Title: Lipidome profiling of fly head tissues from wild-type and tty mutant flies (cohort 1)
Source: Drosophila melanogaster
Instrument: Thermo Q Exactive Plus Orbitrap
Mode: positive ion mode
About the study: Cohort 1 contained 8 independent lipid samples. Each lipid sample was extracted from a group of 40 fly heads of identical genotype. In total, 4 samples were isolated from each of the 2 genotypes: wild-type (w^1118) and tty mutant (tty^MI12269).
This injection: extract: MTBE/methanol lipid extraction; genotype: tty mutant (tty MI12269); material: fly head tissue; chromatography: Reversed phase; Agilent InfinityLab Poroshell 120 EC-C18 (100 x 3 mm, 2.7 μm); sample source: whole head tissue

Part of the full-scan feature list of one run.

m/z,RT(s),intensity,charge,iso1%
402.227,992,8.5e4,-,-
905.757,992,7.9e4,-,-
759.221,992,6.3e4,-,-
438.379,992,5.5e4,-,-
832.739,992,5.1e5,-,-
492.405,992,4.9e5,1,38
895.851,992,3.8e5,1,22
472.436,992,3.5e5,-,-
430.259,992,3.4e5,-,-
621.560,992,3.3e5,-,-
638.587,992,3.3e5,1,45
520.436,992,3.0e5,-,-
841.726,992,2.8e5,-,-
364.233,992,2.7e5,-,-
458.420,992,2.6e5,1,48
867.740,992,2.6e5,1,61
506.420,992,2.5e5,-,-
984.895,992,2.4e5,1,80
970.879,992,2.4e5,-,-
744.553,992,2.0e5,-,-
633.561,992,1.9e5,1,39
858.752,992,1.8e5,-,-
563.503,992,1.8e5,1,50
718.538,992,1.8e5,1,51
548.467,992,1.6e5,1,57
799.678,992,1.5e5,1,31
464.292,992,1.5e5,-,-
806.759,992,1.3e5,1,48
534.452,992,1.2e5,1,50
881.746,992,9.8e4,-,-
758.570,992,9.1e4,-,-
384.295,992,8.9e4,-,-
685.203,992,8.0e4,1,68
332.331,992,7.9e4,-,-
356.279,992,7.3e4,-,-
344.157,992,7.2e4,-,-
684.614,992,7.1e4,-,-
690.506,992,7.1e4,-,-
742.683,992,7.0e4,-,-
354.285,992,6.2e4,-,-
324.274,992,6.1e4,-,-
384.207,992,6.1e4,-,-
536.165,992,5.8e4,-,-
698.255,992,5.8e4,-,-
653.999,992,5.8e4,-,-
611.184,992,5.5e4,-,-
974.902,992,5.4e4,-,-
743.542,992,5.4e4,-,-
504.353,992,5.3e4,-,-
727.664,992,5.2e4,-,-
318.191,993,1.0e5,-,-
832.241,993,7.4e4,-,-
737.647,993,6.4e4,-,-
539.883,993,5.2e4,-,-
908.827,994,8.7e4,-,-
880.793,995,1.4e5,1,80
530.443,996,8.5e4,-,-
717.525,996,7.1e4,-,-
646.010,996,6.2e4,-,-
595.941,998,2.0e5,-,-
859.775,998,1.7e5,-,-
881.819,998,1.7e5,-,-
650.006,998,1.4e5,-,-
907.816,998,1.3e5,-,-
742.537,998,1.3e5,-,-
833.760,998,1.1e5,-,-
832.777,998,9.3e4,1,63
487.393,998,8.8e4,-,-
403.232,998,6.6e4,-,-
611.184,998,6.1e4,-,-
549.471,998,5.9e4,-,-
329.247,998,5.8e4,-,-
352.305,998,5.8e4,-,-
478.865,998,5.7e4,-,-
664.602,998,5.0e5,1,46
893.801,998,4.5e5,-,-
867.784,998,3.3e5,1,29
551.503,998,3.1e5,1,38
399.250,998,2.4e5,-,-
908.790,998,1.8e5,-,-
810.746,998,1.7e5,-,-
647.576,998,1.6e5,-,-
473.439,998,1.1e5,-,-
851.576,998,9.8e4,1,60
659.576,998,9.0e4,-,-
832.242,998,8.4e4,-,-
366.264,998,8.1e4,-,-
909.830,998,7.4e4,-,-
910.870,999,1.6e5,-,-
758.221,999,1.3e5,1,54
648.579,999,1.2e5,-,-
531.889,999,1.0e5,-,-
805.713,999,8.3e4,-,-
897.730,999,8.2e4,-,-
678.607,999,7.9e4,-,-
833.243,999,7.2e4,-,-
829.725,999,6.8e4,-,-
354.285,999,6.3e4,-,-
482.405,999,5.3e4,-,-
399.346,999,5.5e4,-,-
407.009,999,5.5e4,-,-
382.316,1000,5.2e4,-,-
866.781,1000,4.3e5,1,53
906.811,1000,1.6e5,-,-
537.915,1000,8.7e4,-,-
766.655,1000,8.5e4,-,-
908.826,1000,7.3e4,-,-
310.230,1000,5.8e4,-,-
972.895,1001,3.5e5,-,-
478.389,1001,3.0e5,-,-
603.535,1001,2.6e5,1,41
894.804,1001,1.3e5,-,-
501.374,1001,9.8e4,-,-
909.793,1001,9.3e4,-,-
459.424,1001,9.1e4,-,-
534.887,1001,8.5e4,-,-
504.353,1001,8.0e4,-,-
841.797,1001,8.0e4,-,-
625.969,1001,6.3e4,-,-
376.342,1001,5.1e4,-,-
379.252,1001,2.7e5,-,-
635.576,1001,2.7e5,1,37
652.603,1001,2.6e5,-,-
857.748,1001,2.1e5,-,-
907.775,1001,1.4e5,-,-
431.262,1001,1.1e5,-,-
363.228,1001,8.7e4,-,-
887.788,1001,6.7e4,-,-
698.254,1001,6.7e4,-,-
384.295,1001,5.4e4,-,-
383.367,1002,7.7e4,-,-
986.911,1002,2.5e5,1,89
915.820,1002,1.5e5,-,-
501.408,1002,1.4e5,-,-
478.865,1002,1.1e5,-,-
855.799,1002,9.9e4,-,-
407.045,1002,6.8e4,-,-
356.279,1002,5.8e4,-,-
765.578,1002,5.7e4,-,-
762.661,1002,5.5e4,-,-
973.897,1003,3.3e5,-,-
486.355,1003,1.4e5,-,-
742.537,1003,1.2e5,-,-
450.276,1003,1.1e5,-,-
951.905,1003,9.3e4,-,-
858.789,1003,9.1e4,-,-
875.967,1003,7.4e4,-,-
331.284,1003,7.0e4,-,-
750.660,1003,6.7e4,-,-
306.264,1003,6.5e4,-,-
396.332,1003,5.7e4,-,-
576.506,1003,5.5e4,-,-
710.629,1004,5.1e4,-,-
935.846,1005,6.0e4,-,-
507.424,1006,8.1e4,-,-
753.680,1006,5.5e4,-,-
950.903,1006,2.7e5,-,-
974.911,1006,2.1e5,-,-
914.817,1006,1.9e5,-,-
808.774,1006,1.7e5,-,-
929.835,1006,1.4e5,-,-
529.440,1006,1.3e5,-,-
383.358,1006,1.0e5,-,-
625.968,1006,9.2e4,-,-
591.534,1006,8.4e4,-,-
880.794,1006,7.5e4,-,-
608.634,1006,6.6e4,-,-
862.859,1006,5.2e4,-,-
537.915,1007,1.2e5,-,-
331.209,1007,9.4e4,-,-
592.950,1007,7.7e4,-,-
654.000,1007,5.8e4,-,-
592.538,1007,5.3e4,-,-
653.606,1008,1.1e5,-,-
365.320,1008,7.9e4,-,-
895.813,1008,5.2e4,-,-
399.347,1009,6.8e4,-,-
495.441,1009,5.7e4,-,-
835.794,1010,3.2e5,-,-
869.757,1010,2.9e5,1,65
797.744,1010,2.2e5,-,-
775.754,1010,2.1e5,1,55
928.833,1010,2.0e5,-,-
975.915,1010,1.7e5,-,-
828.714,1010,1.3e5,-,-
895.772,1010,1.2e5,1,56
397.383,1010,1.2e5,-,-
809.778,1010,8.5e4,-,-
800.682,1010,6.9e4,-,-
879.741,1010,6.1e4,-,-
762.661,1010,5.2e4,-,-
908.775,1010,5.1e4,-,-
717.526,1010,5.7e4,-,-
569.905,1013,5.4e4,-,-
395.367,1015,1.8e5,-,-
825.694,1015,1.6e5,-,-
694.650,1015,1.3e5,-,-
799.679,1015,9.8e4,-,-
579.535,1015,6.7e4,-,-
857.757,1015,6.5e4,-,-
755.696,1015,5.3e4,-,-
671.574,1015,5.0e5,1,47
916.833,1015,4.8e5,1,69
853.726,1015,3.3e5,-,-
908.855,1015,2.8e5,-,-
827.710,1015,2.4e5,-,-
663.597,1015,1.8e5,-,-
681.627,1015,1.4e5,-,-
836.799,1015,9.4e4,-,-
923.883,1015,8.8e4,-,-
776.858,1015,8.6e4,-,-
798.746,1015,8.6e4,-,-
702.748,1015,8.4e4,-,-
805.711,1015,8.1e4,-,-
777.862,1015,7.3e4,-,-
719.542,1015,6.3e4,-,-
740.523,1015,6.3e4,-,-
965.921,1015,6.1e4,-,-
361.184,1015,5.9e4,-,-
762.843,1015,5.8e4,-,-
563.540,1015,5.7e4,-,-
742.683,1015,5.6e4,-,-
400.254,1015,5.1e4,-,-
882.829,1017,1.5e5,-,-
673.581,1017,6.2e4,-,-
382.346,1017,7.3e4,-,-
864.765,1018,6.2e4,-,-
690.618,1018,7.0e4,1,69
796.738,1019,1.8e5,-,-
851.711,1019,1.1e5,-,-
810.755,1019,1.0e5,-,-
309.258,1020,2.2e5,1,31
885.778,1020,1.0e5,-,-
910.791,1020,9.6e4,-,-
377.320,1021,4.0e5,1,28
964.917,1021,1.8e5,-,-
883.772,1021,5.2e5,1,57
683.574,1021,4.6e5,1,49
886.822,1021,2.8e5,1,56
706.650,1021,1.9e5,1,68
909.788,1021,1.5e5,-,-
988.927,1021,1.5e5,1,77
692.634,1021,1.2e5,-,-
416.243,1021,7.1e4,-,-
318.191,1021,6.8e4,-,-
942.848,1021,5.6e4,-,-
868.824,1024,8.9e4,-,-
693.637,1024,6.2e4,-,-
486.356,1025,1.5e5,-,-
327.008,1025,1.1e5,-,-
731.578,1025,7.6e4,-,-
750.558,1025,5.5e4,-,-
378.358,1025,5.4e4,-,-
867.821,1025,2.6e5,-,-
384.370,1025,1.9e5,1,17
654.618,1025,1.5e5,1,46
976.927,1025,1.3e5,1,70
898.790,1025,9.1e4,-,-
344.157,1025,7.8e4,-,-
383.367,1027,5.5e5,-,-
636.665,1027,5.3e4,-,-
311.273,1028,1.4e5,-,-
687.596,1028,8.1e4,-,-
685.589,1030,5.6e5,1,53
836.805,1030,2.5e5,1,57
854.729,1030,2.0e5,-,-
708.666,1030,1.5e5,1,56
897.788,1030,1.1e5,-,-
956.864,1030,9.6e4,1,84
826.697,1030,9.0e4,-,-
841.726,1030,5.2e4,-,-
419.316,1033,5.2e5,-,-
360.181,1033,1.9e5,-,-
668.635,1033,1.8e5,1,45
315.123,1033,1.8e5,-,-
332.149,1033,1.2e5,-,-
879.741,1033,1.0e5,1,67
409.383,1033,9.7e4,-,-
810.754,1033,8.4e4,-,-
819.909,1033,6.5e4,1,30
343.154,1037,3.7e5,-,-
392.288,1037,2.0e5,-,-
944.864,1037,1.9e5,1,51
304.248,1037,1.6e5,-,-
313.289,1037,1.3e5,1,23
689.694,1037,1.2e5,1,45
658.651,1037,1.1e5,-,-
818.905,1037,9.0e4,-,-
534.452,1037,8.7e4,1,35
432.332,1037,7.8e4,-,-
536.958,1037,7.0e4,-,-
687.678,1037,7.0e4,1,63
852.713,1037,5.3e4,-,-
696.607,1037,5.3e4,-,-
434.311,1037,2.7e5,1,25
1026.996,1037,1.7e5,1,75
386.378,1037,9.6e4,-,-
825.773,1037,7.8e4,-,-
371.367,1037,7.3e4,-,-
893.795,1037,6.6e4,-,-
867.778,1037,6.4e4,-,-
383.330,1039,5.5e4,-,-
692.676,1039,6.8e4,-,-
909.857,1040,1.3e5,-,-
977.930,1041,7.3e4,-,-
650.005,1041,9.9e4,-,-
912.807,1041,8.2e4,1,53
691.673,1042,1.2e5,-,-
396.370,1042,2.5e5,-,-
460.363,1042,1.3e5,-,-
990.943,1042,1.2e5,1,63
659.655,1042,5.5e4,-,-
911.804,1043,1.5e5,-,-
937.819,1043,7.1e4,-,-
958.880,1046,3.0e5,1,64
372.319,1046,1.6e5,-,-
914.853,1046,8.9e4,1,61
938.823,1046,5.3e4,-,-
895.852,1049,5.1e4,-,-
984.896,1051,8.4e4,-,-
665.624,1052,2.5e5,1,45
922.871,1052,8.1e4,1,26
710.682,1053,7.2e4,-,-
687.605,1054,2.5e5,1,47
864.837,1054,1.1e5,1,66
890.854,1057,2.4e5,1,74
1127.063,1057,2.1e5,1,87
724.697,1061,1.0e5,1,47
701.621,1061,2.5e5,1,50
908.865,1061,1.5e5,1,61
916.870,1062,1.2e5,1,65
860.953,1063,6.4e4,1,61
960.896,1065,4.2e5,1,70
385.383,1065,9.7e4,-,-
939.835,1065,5.9e4,1,70
684.666,1067,6.9e4,1,46
987.915,1071,1.3e5,1,38
986.912,1073,1.6e5,-,-
434.883,1074,8.5e4,-,-
399.399,1074,7.8e4,-,-
359.316,1074,6.9e4,-,-
1012.927,1074,5.4e4,1,73
376.342,1074,5.3e4,-,-
698.682,1075,5.3e4,-,-
430.888,1079,2.3e5,-,-
948.896,1079,1.5e5,1,68
420.319,1079,1.4e5,-,-
447.915,1079,7.2e4,-,-
974.912,1083,7.7e4,1,74
918.885,1085,6.0e4,-,-
1195.125,1089,5.3e5,1,91
962.912,1094,1.3e5,1,74
988.927,1094,1.6e5,1,64
1014.943,1097,8.5e4,1,78
750.806,1098,5.1e4,-,-
736.827,1107,5.2e4,1,58
428.891,1113,1.3e5,-,-
331.284,1113,6.2e4,-,-
432.885,1122,1.8e5,-,-
339.345,1122,1.4e5,-,-
548.504,1122,9.1e4,-,-
990.943,1122,6.5e4,1,74
1016.959,1124,6.0e4,1,73
774.807,1137,7.5e4,1,60
802.838,1173,1.1e5,-,-
803.841,1175,7.5e4,-,-
406.280,1199,3.2e5,-,-
441.298,1199,6.7e4,-,-
309.203,1199,5.6e4,-,-
321.240,1199,5.1e4,-,-
307.100,1199,5.9e4,-,-
413.266,1201,8.7e4,1,29
338.342,1201,5.6e5,-,-
447.347,1201,1.6e5,1,29
370.201,1201,1.3e5,1,30
388.342,1201,1.1e5,-,-
593.906,1201,1.0e5,1,21
407.284,1201,7.2e4,-,-
416.374,1201,6.1e4,1,28
555.890,1202,2.5e5,1,16
535.884,1202,2.4e5,1,16
595.941,1202,1.4e5,-,-
388.212,1202,8.6e4,-,-
360.324,1202,7.7e4,-,-
553.895,1202,5.3e4,-,-
393.297,1203,1.1e5,-,-
480.866,1203,5.7e4,-,-
830.869,1213,9.8e4,1,63
744.423,1280,5.2e4,-,-
511.077,1294,8.2e4,-,-
743.419,1297,1.2e5,-,-
451.019,1298,1.1e5,-,-
331.209,1325,8.8e4,-,-
516.209,1328,1.0e5,1,28
354.140,1330,6.4e4,1,14
365.136,1333,2.7e5,1,22
337.105,1333,2.3e5,-,-
365.106,1334,7.7e4,-,-
730.576,1336,1.3e5,1,44
400.182,1336,8.4e4,-,-
